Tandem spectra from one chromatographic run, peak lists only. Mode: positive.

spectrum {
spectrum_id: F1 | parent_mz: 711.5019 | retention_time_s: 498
Product m/z | I(rel) %
367.2459 | 100
368.2474 | 24
365.1042 | 11
}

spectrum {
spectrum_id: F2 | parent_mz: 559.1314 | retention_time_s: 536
Product m/z | I(rel) %
559.1312 | 100
357.0670 | 25
301.0579 | 22
225.0438 | 20
299.0616 | 17
227.0388 | 14
223.0634 | 14
300.0590 | 11
224.0655 | 10
285.0100 | 10
287.0102 | 10
358.0705 | 9
356.0714 | 9
355.0686 | 6
286.0073 | 5
226.0457 | 5
288.0004 | 4
283.0508 | 4
302.0565 | 4
133.0842 | 4
373.0945 | 3
}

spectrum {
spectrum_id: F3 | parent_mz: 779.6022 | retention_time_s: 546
Product m/z | I(rel) %
421.2933 | 100
422.2985 | 39
381.2974 | 14
365.1048 | 8
382.3033 | 6
423.3040 | 4
}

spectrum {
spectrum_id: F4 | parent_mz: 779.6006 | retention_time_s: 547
Product m/z | I(rel) %
421.2927 | 100
422.2946 | 31
381.2940 | 15
423.3015 | 5
}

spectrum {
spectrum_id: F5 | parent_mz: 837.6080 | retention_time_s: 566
Product m/z | I(rel) %
437.2891 | 100
438.2915 | 37
423.3084 | 35
435.3065 | 10
365.1049 | 6
321.2019 | 6
424.3094 | 6
243.1554 | 5
349.2423 | 5
327.2536 | 5
}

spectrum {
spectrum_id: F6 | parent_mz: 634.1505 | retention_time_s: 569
Product m/z | I(rel) %
634.1514 | 100
358.0687 | 12
357.0632 | 11
285.0105 | 8
231.0851 | 7
287.0105 | 6
355.0654 | 5
356.0711 | 5
374.0965 | 5
225.0580 | 5
288.0020 | 4
300.0604 | 4
299.0644 | 4
302.0578 | 4
423.3100 | 4
301.0618 | 4
223.0637 | 3
359.0657 | 3
}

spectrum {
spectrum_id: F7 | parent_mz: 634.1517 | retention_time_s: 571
Product m/z | I(rel) %
634.1512 | 100
358.0677 | 14
357.0710 | 12
287.0058 | 10
301.0563 | 10
223.0646 | 9
356.0697 | 7
227.0421 | 7
359.0725 | 6
225.0625 | 6
299.0600 | 6
224.0675 | 6
302.0577 | 6
285.0066 | 6
361.0263 | 5
300.0614 | 5
226.0435 | 5
231.0857 | 4
286.0122 | 4
374.0967 | 4
288.0106 | 4
73.0492 | 4
373.0989 | 4
281.0654 | 3
}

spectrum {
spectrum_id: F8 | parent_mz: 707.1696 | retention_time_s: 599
Product m/z | I(rel) %
707.1696 | 100
357.0700 | 9
355.0690 | 8
299.0610 | 7
223.0640 | 7
285.0085 | 6
356.0694 | 6
361.0251 | 5
301.0569 | 5
225.0438 | 5
431.0874 | 4
359.0294 | 3
373.1008 | 3
300.0618 | 3
184.0746 | 3
287.0050 | 3
360.0309 | 3
371.1026 | 2
358.0690 | 2
286.0091 | 2
227.0404 | 2
372.1028 | 2
149.0449 | 2
429.0889 | 2
430.0871 | 2
362.0296 | 2
343.0164 | 1
281.0515 | 1
}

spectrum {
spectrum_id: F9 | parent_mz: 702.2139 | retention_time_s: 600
Product m/z | I(rel) %
355.0703 | 100
359.0279 | 55
299.0623 | 52
223.0636 | 42
356.0716 | 37
285.0107 | 31
371.1022 | 27
225.0427 | 25
429.0898 | 24
357.0685 | 21
360.0309 | 18
300.0624 | 15
281.0519 | 12
430.0911 | 11
184.0749 | 11
341.0201 | 10
167.0543 | 10
224.0641 | 10
297.0804 | 10
361.0263 | 10
372.1037 | 9
373.0973 | 8
286.0113 | 8
445.1190 | 8
301.0601 | 7
149.0429 | 7
266.9978 | 6
226.0446 | 6
}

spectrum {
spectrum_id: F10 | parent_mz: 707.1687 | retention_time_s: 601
Product m/z | I(rel) %
707.1691 | 100
357.0675 | 13
355.0693 | 10
184.0724 | 9
285.0101 | 9
223.0633 | 9
356.0707 | 8
301.0606 | 8
299.0639 | 7
359.0300 | 7
361.0280 | 6
300.0635 | 6
225.0455 | 5
287.0098 | 5
373.0995 | 4
358.0697 | 4
360.0301 | 4
224.0631 | 3
226.0422 | 3
286.0103 | 3
167.0527 | 2
359.0653 | 2
429.0848 | 2
431.0863 | 2
149.0427 | 2
372.1039 | 2
227.0365 | 2
302.0594 | 2
}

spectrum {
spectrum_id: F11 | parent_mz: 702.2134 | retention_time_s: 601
Product m/z | I(rel) %
355.0697 | 100
299.0613 | 69
223.0631 | 50
359.0295 | 49
285.0092 | 41
356.0714 | 41
184.0746 | 33
225.0450 | 28
429.0882 | 28
300.0627 | 22
371.1022 | 21
281.0512 | 18
357.0680 | 18
360.0312 | 17
167.0545 | 11
224.0630 | 11
301.0585 | 10
286.0077 | 9
361.0238 | 9
365.1086 | 9
149.0455 | 8
445.1183 | 8
226.0445 | 8
373.0826 | 8
341.0210 | 7
430.0863 | 7
297.0831 | 6
446.1209 | 6
}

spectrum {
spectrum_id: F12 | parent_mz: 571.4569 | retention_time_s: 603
Product m/z | I(rel) %
571.4542 | 100
569.4366 | 5
}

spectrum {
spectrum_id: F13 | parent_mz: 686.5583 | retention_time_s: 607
Product m/z | I(rel) %
250.2545 | 100
251.2575 | 16
506.4914 | 14
268.2642 | 13
238.2487 | 7
269.2669 | 7
488.4812 | 5
668.5436 | 5
669.5510 | 5
545.4574 | 5
264.2635 | 5
365.1043 | 4
}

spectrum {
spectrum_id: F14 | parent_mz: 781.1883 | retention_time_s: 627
Product m/z | I(rel) %
781.1879 | 100
355.0706 | 15
357.0693 | 12
356.0710 | 12
299.0622 | 9
223.0653 | 7
361.0237 | 6
360.0302 | 6
285.0096 | 6
359.0283 | 6
301.0582 | 5
373.0988 | 5
225.0427 | 4
300.0646 | 4
371.1023 | 4
372.1029 | 4
431.0891 | 3
430.0902 | 3
287.0046 | 3
429.0881 | 3
447.1183 | 2
358.0691 | 2
374.1003 | 2
224.0657 | 2
286.0098 | 2
167.0548 | 2
281.0496 | 2
341.0166 | 2
}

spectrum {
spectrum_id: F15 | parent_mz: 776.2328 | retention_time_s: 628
Product m/z | I(rel) %
355.0701 | 100
299.0620 | 50
359.0289 | 42
371.1006 | 37
223.0633 | 36
356.0714 | 33
285.0103 | 25
429.0881 | 22
357.0682 | 21
360.0299 | 16
300.0634 | 15
372.1017 | 13
430.0899 | 13
225.0433 | 13
281.0496 | 11
341.0182 | 10
361.0266 | 9
297.0839 | 9
167.0546 | 9
149.0449 | 8
373.0877 | 8
445.1192 | 8
415.0375 | 7
301.0586 | 7
224.0655 | 6
446.1207 | 5
286.0092 | 5
287.0066 | 4
}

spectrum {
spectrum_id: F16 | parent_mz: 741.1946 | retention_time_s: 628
Product m/z | I(rel) %
299.0621 | 100
359.0279 | 55
167.0553 | 37
149.0444 | 29
239.0956 | 27
225.0424 | 27
300.0620 | 26
415.0379 | 24
360.0297 | 20
281.0516 | 19
355.0702 | 19
344.9764 | 16
429.0903 | 14
301.0592 | 14
285.0107 | 13
416.0385 | 12
341.0187 | 10
361.0276 | 9
147.0646 | 8
240.0947 | 8
356.0710 | 8
282.0525 | 7
221.0844 | 7
503.1099 | 7
73.0475 | 7
417.0337 | 6
168.0535 | 5
430.0906 | 5
}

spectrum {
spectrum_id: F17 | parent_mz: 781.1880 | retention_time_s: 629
Product m/z | I(rel) %
781.1880 | 100
355.0700 | 18
357.0681 | 17
356.0700 | 15
299.0623 | 12
285.0099 | 9
359.0316 | 9
223.0647 | 9
361.0309 | 8
301.0606 | 8
300.0634 | 7
360.0278 | 6
286.0111 | 5
358.0690 | 5
371.1016 | 5
224.0615 | 4
287.0078 | 4
431.0882 | 4
225.0446 | 4
167.0559 | 4
149.0444 | 3
372.1015 | 3
373.0937 | 3
429.0858 | 2
226.0463 | 2
430.0862 | 2
281.0508 | 2
297.0790 | 2
}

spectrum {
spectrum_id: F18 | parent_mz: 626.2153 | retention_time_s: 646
Product m/z | I(rel) %
623.0327 | 100
624.0331 | 26
541.0078 | 12
622.0280 | 7
559.0186 | 4
540.0054 | 4
478.9928 | 3
477.9898 | 3
}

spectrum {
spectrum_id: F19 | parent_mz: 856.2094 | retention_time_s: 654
Product m/z | I(rel) %
856.2067 | 100
357.0671 | 25
355.0681 | 17
356.0690 | 16
299.0621 | 11
358.0712 | 10
285.0072 | 9
371.1029 | 9
359.0293 | 8
301.0604 | 8
360.0270 | 8
361.0286 | 7
372.0990 | 7
373.0982 | 7
432.0892 | 7
225.0431 | 6
300.0616 | 6
374.1041 | 6
223.0635 | 5
431.0888 | 5
287.0074 | 4
362.0302 | 4
227.0372 | 4
224.0644 | 4
430.0859 | 4
359.0672 | 3
429.0886 | 3
286.0075 | 3
}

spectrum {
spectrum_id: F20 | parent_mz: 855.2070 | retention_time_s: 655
Product m/z | I(rel) %
855.2067 | 100
355.0709 | 36
357.0688 | 29
356.0697 | 26
299.0621 | 18
359.0286 | 15
285.0098 | 12
371.1010 | 12
300.0630 | 11
372.1031 | 10
360.0286 | 10
223.0638 | 9
301.0600 | 9
373.0971 | 9
361.0253 | 9
431.0871 | 8
429.0884 | 7
358.0659 | 6
430.0878 | 6
225.0467 | 5
297.0839 | 5
167.0540 | 5
286.0113 | 5
374.0986 | 4
224.0649 | 4
287.0105 | 4
149.0460 | 3
447.1200 | 3
}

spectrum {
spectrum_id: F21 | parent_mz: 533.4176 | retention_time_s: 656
Product m/z | I(rel) %
365.1070 | 100
533.4168 | 26
366.1071 | 14
282.2810 | 7
415.8142 | 6
365.1589 | 5
}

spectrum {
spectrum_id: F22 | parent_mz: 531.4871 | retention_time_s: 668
Product m/z | I(rel) %
531.4866 | 100
365.1073 | 78
366.1076 | 14
190.9028 | 5
}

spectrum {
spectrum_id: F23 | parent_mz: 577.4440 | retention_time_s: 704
Product m/z | I(rel) %
577.4459 | 100
467.4081 | 18
299.2238 | 14
468.4169 | 11
383.3179 | 9
327.2514 | 7
489.3889 | 6
152.9655 | 5
321.2016 | 5
322.2012 | 5
}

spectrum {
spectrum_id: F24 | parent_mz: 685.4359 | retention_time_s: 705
Product m/z | I(rel) %
685.4362 | 100
}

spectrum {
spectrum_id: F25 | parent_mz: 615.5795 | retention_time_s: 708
Product m/z | I(rel) %
615.5786 | 100
365.1040 | 8
215.9979 | 5
}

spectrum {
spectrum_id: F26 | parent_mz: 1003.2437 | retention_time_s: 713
Product m/z | I(rel) %
1003.2397 | 100
355.0786 | 10
361.0237 | 6
357.0690 | 6
}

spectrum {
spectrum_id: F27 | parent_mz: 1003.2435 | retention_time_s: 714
Product m/z | I(rel) %
1003.2453 | 100
355.0702 | 11
356.0722 | 6
357.0683 | 5
299.0605 | 4
359.0311 | 4
360.0294 | 4
429.0896 | 3
430.0897 | 3
371.1020 | 3
285.0078 | 3
373.1057 | 2
300.0640 | 2
223.0618 | 2
372.1046 | 2
374.0964 | 2
446.1214 | 2
167.0578 | 1
445.1266 | 1
}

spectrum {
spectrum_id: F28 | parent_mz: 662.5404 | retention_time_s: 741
Product m/z | I(rel) %
662.5416 | 100
383.3149 | 53
405.2990 | 27
384.3157 | 15
552.4999 | 15
573.4833 | 15
}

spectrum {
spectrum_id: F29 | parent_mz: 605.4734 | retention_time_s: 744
Product m/z | I(rel) %
605.4738 | 100
495.4439 | 17
355.2882 | 10
517.4210 | 8
496.4449 | 7
327.2522 | 7
383.3148 | 6
377.2656 | 6
211.2059 | 6
299.2255 | 4
356.2811 | 3
405.3131 | 3
239.2474 | 3
349.2333 | 3
}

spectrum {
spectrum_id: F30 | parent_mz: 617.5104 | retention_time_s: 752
Product m/z | I(rel) %
617.5096 | 100
540.0018 | 56
477.9921 | 24
615.5784 | 20
475.9898 | 19
558.0142 | 16
173.9903 | 15
393.9736 | 15
}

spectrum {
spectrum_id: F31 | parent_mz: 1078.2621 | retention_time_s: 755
Product m/z | I(rel) %
1078.2620 | 100
357.0678 | 5
355.0688 | 5
}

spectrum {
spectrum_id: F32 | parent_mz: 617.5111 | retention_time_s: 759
Product m/z | I(rel) %
617.5045 | 100
540.0042 | 58
477.9899 | 42
558.0230 | 42
615.5795 | 27
}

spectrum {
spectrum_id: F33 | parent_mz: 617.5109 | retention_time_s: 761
Product m/z | I(rel) %
617.5143 | 100
540.0090 | 27
558.0117 | 14
615.5798 | 12
477.9889 | 11
331.9533 | 10
}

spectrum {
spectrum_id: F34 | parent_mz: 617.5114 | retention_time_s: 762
Product m/z | I(rel) %
617.5117 | 100
540.0062 | 45
477.9857 | 18
615.5785 | 18
313.2742 | 14
475.9999 | 11
351.9674 | 10
413.9773 | 9
}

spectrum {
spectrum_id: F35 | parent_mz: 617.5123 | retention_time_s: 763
Product m/z | I(rel) %
617.5124 | 100
540.0072 | 43
477.9952 | 19
475.9926 | 12
558.0205 | 12
415.9686 | 8
}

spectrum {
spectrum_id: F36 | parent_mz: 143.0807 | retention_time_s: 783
Product m/z | I(rel) %
121.9663 | 100
62.9301 | 54
131.9617 | 27
98.9496 | 4
}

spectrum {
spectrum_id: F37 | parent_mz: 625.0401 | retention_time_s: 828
Product m/z | I(rel) %
622.0292 | 100
623.0320 | 18
540.0063 | 12
477.9891 | 4
558.0164 | 4
}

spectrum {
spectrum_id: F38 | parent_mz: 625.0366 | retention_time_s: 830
Product m/z | I(rel) %
622.0289 | 100
623.0320 | 17
540.0059 | 12
477.9897 | 5
558.0163 | 4
}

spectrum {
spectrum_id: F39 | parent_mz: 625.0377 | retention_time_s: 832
Product m/z | I(rel) %
622.0289 | 100
623.0322 | 17
540.0060 | 12
477.9895 | 5
558.0153 | 4
}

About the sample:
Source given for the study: food fermentation metagenome
Acquired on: maXis
Method: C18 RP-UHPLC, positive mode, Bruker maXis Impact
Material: yogurt (milk with yogurt culture)
Treatment: fermented with yogurt culture
Extract: ethanol
Data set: Qiime2 Metabolomics Plugin - Tutorial - Longitudinal Data
Keywords: longitudinal data, yogurt fermentation
Repository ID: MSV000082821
